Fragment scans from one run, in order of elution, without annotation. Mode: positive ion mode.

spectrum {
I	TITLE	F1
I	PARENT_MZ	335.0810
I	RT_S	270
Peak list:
318.2097 29
317.1577 73
289.1458 41
278.0682 15
277.0701 100
276.1661 23
274.1085 19
272.2060 13
254.1371 14
245.0936 21
231.0937 28
231.0786 21
218.0843 14
217.0701 16
215.0577 18
205.0581 14
202.2021 14
201.0971 26
192.0583 25
182.1627 22
173.0593 53
173.0482 56
147.0778 13
146.0703 22
129.0545 77
115.0040 22
112.9904 13
112.1107 12
}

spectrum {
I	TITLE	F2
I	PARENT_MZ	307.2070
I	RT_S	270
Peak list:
226.1638 11
225.1606 100
207.1485 3
177.1404 2
144.0837 3
143.0816 45
130.0736 3
125.0706 30
95.0622 9
81.0453 2
}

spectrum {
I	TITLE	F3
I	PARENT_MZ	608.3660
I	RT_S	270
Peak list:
592.3628 5
591.3583 21
548.1949 2
488.2640 2
483.8022 2
415.2562 5
323.1265 2
309.2015 3
265.1613 3
222.1519 3
221.1421 4
221.1339 5
177.1128 37
175.0964 7
134.0898 6
134.0824 3
133.0871 100
131.0698 7
90.0621 2
89.0606 36
87.0442 3
}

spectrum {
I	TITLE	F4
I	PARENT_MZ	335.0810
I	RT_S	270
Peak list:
318.2107 21
317.1508 34
300.1376 22
295.2018 21
287.1206 20
279.1243 23
277.2070 22
277.0653 32
254.1788 22
242.0937 23
235.1481 25
231.0938 28
231.0850 35
229.0774 16
218.0360 23
215.0537 37
209.1291 19
199.1487 26
191.0622 25
176.0773 17
173.0485 49
172.0372 21
155.1159 30
154.0530 37
129.0514 100
115.0049 23
114.0899 17
110.1081 19
}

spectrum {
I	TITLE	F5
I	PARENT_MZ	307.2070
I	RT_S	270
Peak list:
289.1895 2
226.1725 3
226.1594 7
225.1603 100
207.1481 3
177.1386 3
166.0589 4
144.0903 2
143.0817 52
130.0650 9
125.0726 39
95.0602 10
81.0445 6
}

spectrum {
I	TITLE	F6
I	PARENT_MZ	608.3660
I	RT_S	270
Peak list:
608.3707 28
592.3644 8
591.3599 17
547.3414 3
441.2784 3
265.1676 4
223.1604 2
222.1432 2
221.1445 7
177.1136 27
175.0942 5
134.0948 2
134.0881 5
133.0864 100
131.0713 5
89.0603 41
87.0481 2
}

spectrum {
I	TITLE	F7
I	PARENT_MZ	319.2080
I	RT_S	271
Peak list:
237.1608 8
220.1534 9
219.1491 82
138.0748 8
137.0708 100
109.0759 22
81.0493 3
}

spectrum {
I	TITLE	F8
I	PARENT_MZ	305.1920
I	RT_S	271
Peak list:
287.2119 5
260.1964 5
225.1632 3
224.1526 11
224.1395 2
223.1448 89
207.1246 5
207.0986 2
206.1199 100
205.1340 50
178.1340 3
178.1225 9
177.1515 2
164.1254 3
164.0714 2
160.1132 4
153.1113 2
152.1097 46
152.1013 13
134.0969 4
124.0438 8
124.0386 4
123.0657 4
123.0574 8
123.0501 4
83.0830 2
83.0530 2
77.0438 3
}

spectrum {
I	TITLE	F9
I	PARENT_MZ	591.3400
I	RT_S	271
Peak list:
556.2526 2
556.1019 2
546.6567 3
500.1391 2
494.5675 3
489.1308 2
486.0634 3
484.0630 3
477.1531 6
427.2145 3
419.1890 2
409.0170 2
376.2329 2
328.0339 3
303.1823 2
283.1274 2
265.1848 3
239.1474 3
177.1187 8
177.1089 27
134.0920 3
133.0878 100
131.0710 4
112.1201 5
112.1102 2
99.0455 2
89.0610 71
60.0438 2
}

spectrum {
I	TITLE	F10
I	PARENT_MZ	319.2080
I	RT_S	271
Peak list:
238.1649 2
237.1615 10
220.1554 9
219.1496 84
138.0731 3
137.0711 100
109.0767 22
81.0454 2
}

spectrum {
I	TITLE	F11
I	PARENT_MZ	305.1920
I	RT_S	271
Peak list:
290.1037 6
288.1957 5
287.2072 5
260.1078 3
224.1467 12
223.1454 87
223.1077 4
217.0420 5
207.1178 5
206.1170 100
205.1330 53
189.1377 6
181.1357 4
178.1232 5
178.1148 8
164.0737 6
158.0607 4
152.1070 65
148.0804 3
135.0780 4
134.0975 12
133.0883 4
130.0677 4
124.0592 4
124.0460 9
124.0391 18
123.0550 15
120.0843 4
}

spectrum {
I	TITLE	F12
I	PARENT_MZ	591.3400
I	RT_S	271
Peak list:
575.4210 3
574.3157 5
574.1479 10
573.3849 3
548.3164 3
547.3165 2
546.2154 4
457.9132 3
446.3245 3
421.3095 3
392.0445 3
391.7315 4
387.2240 4
338.0891 4
292.0952 3
282.1201 3
190.1234 3
177.1237 6
177.1119 21
175.0974 4
133.0874 100
131.0776 3
131.0689 5
120.0577 5
117.0919 3
89.0646 39
89.0594 38
87.0458 4
}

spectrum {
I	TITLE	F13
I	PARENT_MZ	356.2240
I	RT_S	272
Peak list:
341.2454 6
340.0817 8
339.0835 11
339.0629 43
324.0429 8
310.1229 9
308.1138 7
279.0726 7
279.0604 9
275.1389 6
267.0901 7
256.0617 10
228.1587 9
227.1776 18
223.1462 7
213.1994 12
209.1759 9
209.1647 14
192.0484 7
190.9949 8
175.0387 7
172.1238 8
165.0704 7
162.0357 7
155.1263 14
131.0550 7
114.0924 100
96.0843 16
}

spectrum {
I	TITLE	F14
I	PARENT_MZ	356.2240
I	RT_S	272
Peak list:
350.3860 6
339.0822 8
339.0601 43
326.2828 7
324.0372 5
323.2664 16
299.0647 10
299.0289 7
295.0263 6
294.1328 5
293.0698 5
266.1242 7
245.1844 6
228.1581 12
227.1772 6
209.1745 8
209.1675 7
207.0682 9
206.1153 5
191.0008 6
155.1284 7
155.0494 5
147.0271 7
132.1031 5
130.0484 5
121.0247 6
114.0922 100
97.0879 6
}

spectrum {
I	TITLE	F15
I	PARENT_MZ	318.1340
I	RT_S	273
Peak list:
237.1605 10
219.1495 90
137.0708 100
109.0834 6
109.0759 21
}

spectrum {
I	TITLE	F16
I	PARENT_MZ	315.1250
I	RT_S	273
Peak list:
315.1297 14
297.0799 12
293.1435 31
279.1416 15
277.1031 19
271.1359 27
250.1673 12
235.1426 12
233.0712 100
227.1420 16
218.1091 20
218.1007 17
215.0449 29
196.0831 33
189.0439 59
174.0716 15
173.0301 19
173.0173 16
166.1280 19
161.0620 22
152.0701 25
145.0561 13
145.0164 15
144.0497 18
127.0511 15
117.0763 12
114.0921 75
109.1020 16
}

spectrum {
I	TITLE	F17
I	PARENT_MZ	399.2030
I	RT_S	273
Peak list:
399.2003 63
381.1966 34
381.1216 6
341.1682 6
341.1520 24
337.2050 17
320.2440 12
319.2385 10
318.1632 21
317.1626 63
317.1495 100
312.1397 6
300.1189 6
298.1225 6
288.0723 6
288.0394 6
259.2152 6
253.1345 7
246.0915 6
235.0824 26
235.0706 19
232.0393 7
181.0668 6
155.0880 6
155.0790 8
147.0165 8
144.0496 17
144.0419 10
}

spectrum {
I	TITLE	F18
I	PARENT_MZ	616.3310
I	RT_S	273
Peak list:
599.2143 100
598.3210 58
572.2983 95
562.1482 64
547.6852 66
544.2570 59
543.7991 61
538.2473 66
504.1180 61
488.2208 97
481.3384 49
472.7570 51
438.1069 51
406.1925 53
405.0835 58
373.0569 54
364.1203 78
337.0977 80
312.1577 81
307.1696 51
295.0370 63
267.1749 56
264.1202 54
170.0369 93
166.0490 63
112.1142 59
112.0808 63
98.1013 66
}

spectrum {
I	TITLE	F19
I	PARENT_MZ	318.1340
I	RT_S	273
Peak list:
237.1622 14
219.1493 96
137.0713 100
109.0768 26
}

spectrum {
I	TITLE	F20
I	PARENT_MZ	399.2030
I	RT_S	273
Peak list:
399.1984 58
382.1912 11
381.1889 32
365.0958 3
346.0755 5
341.1740 7
341.1538 32
337.1990 4
320.2443 5
319.2402 19
318.1635 11
318.1502 6
317.1529 100
313.0570 3
303.1895 4
288.0368 3
283.0618 3
268.1801 5
261.0946 3
246.2096 6
237.1519 4
235.0769 20
217.0637 4
210.1751 4
207.0704 4
164.1329 5
144.0430 9
77.0363 3
}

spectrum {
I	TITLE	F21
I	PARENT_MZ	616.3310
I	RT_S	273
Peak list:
610.6446 84
600.3098 42
598.1125 35
581.1370 38
577.1926 57
543.8583 50
473.2483 34
473.2022 41
470.1743 100
467.2122 32
437.0477 54
434.2445 64
426.1649 41
401.7804 35
397.2456 37
387.2133 34
385.7610 42
352.1866 48
346.1727 32
228.0639 35
209.1389 50
207.0692 38
199.1497 34
170.1266 74
160.0668 39
149.1357 34
147.0482 52
130.0858 45
}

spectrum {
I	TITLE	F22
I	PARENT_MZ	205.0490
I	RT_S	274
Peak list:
203.0653 11
164.0363 10
163.0331 100
151.0332 5
136.0311 3
136.0221 18
}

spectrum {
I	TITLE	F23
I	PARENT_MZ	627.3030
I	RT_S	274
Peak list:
610.1716 100
610.0430 62
609.3422 58
609.2981 42
609.1536 62
600.1846 41
598.2628 46
593.1451 46
583.1123 39
580.2248 44
575.0234 42
569.3174 66
569.2926 39
562.2910 82
552.6516 39
498.2124 38
493.6825 46
483.3656 41
481.0341 42
457.2077 82
409.2315 61
385.1699 68
346.1304 44
338.1530 41
323.1907 62
258.0386 42
145.0635 49
85.0283 65
}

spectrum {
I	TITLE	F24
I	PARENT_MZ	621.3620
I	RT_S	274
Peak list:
604.2824 59
586.6439 54
583.7955 44
576.8400 51
526.1323 56
501.3067 44
497.2633 77
497.0849 61
488.1378 80
475.2479 56
470.2006 51
455.1680 44
429.1842 43
408.9384 46
342.1224 50
323.0671 96
319.1457 99
287.0724 69
267.0306 100
264.0505 49
247.0943 47
232.0958 67
226.0908 47
207.1265 54
201.0744 60
128.0704 69
114.0901 43
103.0342 63
}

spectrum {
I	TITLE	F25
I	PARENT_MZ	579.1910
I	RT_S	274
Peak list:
563.1725 24
562.4127 22
562.1859 22
562.0114 22
549.2029 27
543.1644 42
522.2434 29
518.1841 29
508.2223 29
498.0633 100
486.2026 56
485.1429 27
462.0236 22
445.1378 29
394.2399 69
394.0582 24
375.1780 22
356.0971 22
353.0011 22
335.1791 29
318.1069 25
291.1227 33
283.0379 23
276.0631 27
225.0893 23
217.9998 27
201.1247 22
116.0748 64
}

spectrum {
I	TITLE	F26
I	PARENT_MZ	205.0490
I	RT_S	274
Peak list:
203.0647 11
164.0390 5
163.0327 100
151.0389 3
151.0317 6
136.0279 5
136.0206 11
}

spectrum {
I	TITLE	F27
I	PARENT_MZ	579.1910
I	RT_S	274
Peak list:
570.3481 100
561.1905 33
549.2018 40
537.3010 40
533.2974 30
527.9620 30
517.1732 37
489.6818 30
482.2780 40
474.2029 35
457.1957 32
452.0976 29
446.0925 58
436.1544 29
418.2245 30
415.3175 47
409.4488 37
340.0731 53
336.2345 33
322.2035 33
322.0446 30
317.1395 37
299.0317 28
273.0036 32
268.1010 71
223.0712 34
116.0783 46
96.0817 31
}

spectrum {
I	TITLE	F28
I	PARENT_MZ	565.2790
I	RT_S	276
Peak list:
554.8015 7
548.3482 12
548.3051 69
548.2886 31
547.3018 65
547.2823 72
484.1891 10
484.0885 8
465.4626 11
449.1628 17
442.2504 12
433.0906 13
424.1429 8
418.2568 10
405.0786 9
383.2535 10
382.2521 40
382.2319 10
364.7596 14
355.8398 9
322.2646 17
265.0883 9
247.1849 100
244.0585 8
224.1693 11
194.1225 22
177.0075 12
85.0568 10
}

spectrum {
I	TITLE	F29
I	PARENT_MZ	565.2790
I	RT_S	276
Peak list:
548.4167 11
548.3069 27
548.2810 13
548.2150 7
547.3207 9
547.2893 100
547.2223 13
530.8947 9
525.1489 15
483.9137 8
478.9986 8
473.2372 14
470.1150 14
452.3211 10
435.3303 8
404.1991 11
394.1807 11
386.0992 9
383.2629 13
382.2609 8
381.2438 14
373.2407 8
308.1101 10
279.1482 8
248.2033 14
247.1809 90
168.0585 7
144.0660 8
}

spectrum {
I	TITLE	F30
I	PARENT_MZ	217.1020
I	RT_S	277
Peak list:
200.0793 4
190.0799 3
188.1558 3
184.0535 3
171.0761 3
161.1022 4
161.0941 6
160.0536 6
158.0704 4
157.0665 3
146.0746 3
136.1152 6
136.0614 7
136.0525 3
135.0648 19
135.0575 100
133.0738 6
128.0584 4
120.0837 5
108.0661 4
107.0636 29
107.0571 26
106.0866 5
106.0666 4
106.0537 6
83.0549 5
81.0582 4
80.0510 20
}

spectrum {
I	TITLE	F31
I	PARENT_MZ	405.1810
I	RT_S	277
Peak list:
388.2770 7
388.2558 11
388.1795 7
388.1613 11
388.0669 9
348.2122 12
347.2093 100
347.1944 37
347.1692 9
333.1973 25
333.1832 18
324.1710 9
314.8449 10
307.1427 7
306.1495 8
305.1775 7
261.1474 7
255.0863 7
244.1452 9
231.9937 7
231.2333 9
226.1976 7
220.0739 8
211.1524 7
159.0188 8
140.0714 8
114.0934 32
100.1119 7
}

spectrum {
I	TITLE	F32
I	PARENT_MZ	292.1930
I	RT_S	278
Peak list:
275.2097 7
231.0865 5
227.1754 5
227.0253 17
213.1551 4
211.0621 6
210.1316 7
210.0783 6
200.1775 10
200.1662 18
198.0195 16
193.1333 12
192.0986 10
190.0697 13
177.1056 6
172.0562 6
170.0768 6
158.0783 5
148.0507 12
148.0266 9
142.1149 5
141.1110 5
137.0921 5
129.0537 8
127.0526 12
103.0604 5
91.0553 100
83.0823 4
}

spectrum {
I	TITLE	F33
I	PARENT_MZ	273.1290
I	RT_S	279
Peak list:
259.1407 12
258.1365 100
241.1097 3
191.0845 5
177.0578 3
176.0586 69
163.0567 4
162.0593 2
162.0507 2
161.0474 13
98.0973 15
}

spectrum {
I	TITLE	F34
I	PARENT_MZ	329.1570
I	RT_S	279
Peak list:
329.1573 100
311.0754 45
311.0219 39
298.0322 26
293.0537 34
284.1200 60
271.0723 56
269.0493 29
266.0205 26
255.0271 45
253.0826 33
250.2254 30
248.1420 78
233.0716 26
184.0826 26
175.1455 36
175.0595 40
172.8736 36
160.0478 25
158.1223 31
158.1081 40
150.0150 32
144.0740 31
111.0470 28
109.1074 48
107.0917 40
105.0363 45
89.0608 52
}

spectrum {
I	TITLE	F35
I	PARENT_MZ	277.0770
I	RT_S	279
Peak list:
245.1121 6
234.2121 3
233.2107 7
233.1960 6
231.1090 8
217.0907 11
201.0417 8
195.0833 4
190.0408 3
189.1058 4
189.0908 18
173.0972 4
172.0882 7
171.0805 18
163.0261 12
161.0988 10
158.0504 4
151.1223 6
151.0524 5
144.0667 4
135.0797 7
129.0740 6
128.0621 4
123.0463 15
121.0285 100
107.0482 8
95.0480 5
93.0369 5
}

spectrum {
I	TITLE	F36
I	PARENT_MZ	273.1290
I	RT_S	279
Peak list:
259.1547 2
259.1390 11
258.1357 100
241.1110 3
191.0843 4
177.0652 4
176.0583 73
162.0541 3
161.0477 13
133.0535 2
98.0969 17
}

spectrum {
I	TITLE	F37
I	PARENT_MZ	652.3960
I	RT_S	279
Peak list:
652.4011 6
636.3861 10
635.3973 18
635.3726 18
591.3658 3
492.1855 3
491.1771 4
397.2511 3
353.2108 2
347.1318 3
309.1861 3
265.1628 5
221.1380 13
177.1198 17
177.1114 43
175.0956 5
134.0868 2
133.0863 100
131.0701 8
117.0949 5
89.0601 40
87.0473 3
}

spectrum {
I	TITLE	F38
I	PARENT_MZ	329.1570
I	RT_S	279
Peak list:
329.1556 66
314.0579 87
311.1335 58
284.2247 42
283.0664 46
267.2403 31
254.0900 43
248.1281 48
247.1475 52
247.0683 59
230.1024 33
203.1112 31
202.1011 65
201.1709 38
201.1310 30
184.1471 35
178.0777 46
173.0705 53
165.0881 42
155.1181 30
136.1216 38
134.0960 30
133.0858 41
132.0071 31
105.0435 82
87.0488 100
84.9676 30
84.0950 37
}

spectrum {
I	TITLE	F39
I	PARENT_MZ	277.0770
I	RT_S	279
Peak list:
233.2103 22
233.1969 16
213.0970 11
195.1203 16
191.0241 13
190.0422 7
189.0935 55
187.1193 7
178.0822 9
177.1077 10
171.0895 9
171.0740 8
166.0839 8
163.0223 28
161.0965 17
157.0670 9
151.1233 13
151.0603 8
143.0868 9
135.0815 23
123.0461 29
123.0388 11
122.0335 13
121.0303 100
121.0237 52
114.0939 13
107.0485 9
96.0598 6
}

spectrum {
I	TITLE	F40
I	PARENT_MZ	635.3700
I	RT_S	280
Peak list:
635.3780 13
617.3002 5
602.2396 4
587.2827 4
562.7758 4
529.0985 4
505.2352 9
502.2133 5
496.0888 5
492.1490 5
475.1593 3
447.1866 12
447.1751 5
446.1595 4
442.2198 4
392.1221 3
285.1265 3
282.1595 3
221.1382 5
178.1141 9
177.1140 29
175.0954 3
165.0310 4
134.0888 4
133.0887 100
90.0622 6
89.0607 62
87.0450 10
}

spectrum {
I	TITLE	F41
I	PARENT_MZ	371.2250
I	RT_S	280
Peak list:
312.0545 16
304.1364 9
287.1425 9
272.1544 12
259.0960 10
255.0746 12
254.1705 11
251.0686 9
246.0479 21
242.1492 46
242.1357 20
233.0741 14
202.1417 14
190.0711 10
190.0313 15
188.1295 100
185.1410 13
184.1387 86
184.1288 54
181.1102 12
160.0614 59
135.0769 10
114.0886 9
112.1120 14
106.0567 9
106.0491 14
102.0529 32
100.1200 17
}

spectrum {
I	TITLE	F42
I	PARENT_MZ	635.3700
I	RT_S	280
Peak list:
499.4243 3
473.0405 2
450.1561 3
283.1808 2
265.1696 3
245.1500 4
221.1324 2
183.1117 3
177.1125 32
175.0978 4
174.0938 3
159.0794 2
134.0912 4
133.0851 100
131.0683 6
89.0619 51
87.0447 5
}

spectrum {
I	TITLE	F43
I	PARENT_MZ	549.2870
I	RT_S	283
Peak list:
540.8503 28
531.2583 27
527.2091 22
513.1157 53
491.1872 42
487.1982 23
456.2725 23
430.0364 42
422.0717 26
412.1011 22
409.2439 28
408.2316 24
381.2404 71
370.1581 27
354.6633 38
340.1059 35
321.0679 24
315.1380 24
313.6795 24
308.1551 21
257.1745 21
250.0194 45
235.1894 22
209.0151 23
208.0770 35
162.0361 60
140.0711 26
70.0724 100
}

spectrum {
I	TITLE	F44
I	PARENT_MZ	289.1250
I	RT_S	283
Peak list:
274.1305 7
245.0941 16
245.0857 8
244.1519 11
243.1488 100
231.1007 5
228.1361 4
228.1251 10
227.1251 3
226.1233 6
218.0644 4
207.1111 3
197.0589 3
187.0910 7
176.0773 7
176.0689 11
175.0969 9
175.0858 24
172.0674 3
161.0808 5
160.0842 4
160.0786 9
160.0686 23
160.0573 9
148.0824 8
148.0741 15
146.0597 3
133.0596 6
}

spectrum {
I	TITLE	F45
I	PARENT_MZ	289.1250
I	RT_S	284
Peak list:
274.1413 3
245.0939 18
244.1624 7
244.1486 6
243.1505 100
228.1199 3
218.0697 4
217.1519 6
215.1194 3
207.0748 3
201.1039 3
189.0282 3
188.0851 2
186.0801 6
181.0983 3
176.0938 5
176.0816 4
176.0692 8
175.0958 5
175.0843 31
175.0598 3
160.0767 9
160.0634 24
151.0450 3
148.0760 21
133.0511 3
132.0535 3
118.0665 3
}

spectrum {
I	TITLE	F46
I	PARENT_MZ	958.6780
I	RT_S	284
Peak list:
958.6696 100
954.8265 1
930.1451 1
920.6555 1
881.8984 1
879.2520 1
878.7211 1
855.8662 1
831.6133 1
760.3429 1
756.4279 1
669.2473 1
615.4707 1
386.1527 1
}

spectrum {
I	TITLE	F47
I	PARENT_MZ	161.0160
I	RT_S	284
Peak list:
159.0376 7
145.0836 3
145.0668 2
144.0468 3
143.0320 4
134.0602 4
133.0487 4
133.0391 2
132.0438 22
131.0363 4
130.0657 2
128.0593 2
128.0507 8
119.0350 3
118.0644 4
117.0651 9
117.0455 2
116.0493 4
115.0430 3
105.0549 10
104.0509 100
93.0215 3
92.0633 4
91.0606 7
77.0381 11
63.0300 2
}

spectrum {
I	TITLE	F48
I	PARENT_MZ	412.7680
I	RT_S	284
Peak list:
396.1622 12
395.1833 7
377.1680 7
370.1696 7
337.0864 13
326.2940 16
324.2440 7
324.1337 6
310.0626 8
275.2014 7
268.7274 8
268.2132 17
233.0548 7
228.1653 12
228.1566 14
227.1737 16
210.1522 9
196.1362 12
174.0983 8
162.1216 7
161.1185 14
157.1010 8
155.1426 11
131.1214 6
126.0664 9
115.0942 9
114.0973 38
114.0918 100
}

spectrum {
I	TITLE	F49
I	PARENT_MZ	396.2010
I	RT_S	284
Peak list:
379.1295 27
371.1283 19
354.2205 100
354.2064 35
325.0902 20
315.1669 26
315.1505 20
314.1536 73
314.1380 36
296.1412 19
272.1335 25
252.0510 19
248.1924 30
247.1909 47
247.1803 62
235.1829 26
227.1769 19
213.1610 19
197.1788 23
165.0992 25
162.0592 41
162.0491 35
160.0773 27
153.1032 65
138.0887 50
114.0960 20
112.1202 23
109.0350 19
}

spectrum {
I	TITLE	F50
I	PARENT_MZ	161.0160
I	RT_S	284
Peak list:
159.0258 2
147.0757 2
132.0515 6
132.0448 14
131.0378 13
130.0697 2
128.0604 6
118.0647 11
117.0599 7
117.0486 3
116.0591 2
116.0531 5
115.0553 2
115.0413 6
106.0750 2
105.0649 2
105.0554 10
104.0499 100
101.0406 7
86.0044 2
84.0175 2
79.0433 4
78.0416 2
77.0385 5
}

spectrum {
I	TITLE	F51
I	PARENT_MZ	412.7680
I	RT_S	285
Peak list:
379.2644 15
377.1307 15
351.1352 25
350.1141 16
341.2377 42
326.2870 18
323.2449 18
323.2310 29
295.0815 20
268.7236 25
268.7108 16
268.2153 29
261.0819 16
228.1660 26
227.1760 40
219.1758 25
212.1747 35
211.1490 22
210.1523 17
209.1721 24
196.1713 16
196.1350 38
191.1643 22
182.1559 16
114.0967 90
114.0895 100
100.1153 17
96.0490 15
}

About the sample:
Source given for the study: cover crops
Preparation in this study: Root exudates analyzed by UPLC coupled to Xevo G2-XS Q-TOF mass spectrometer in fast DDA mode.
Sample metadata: material: root exudate
Study: CoverCrop RootExudates LCMS/MS DDA
MassIVE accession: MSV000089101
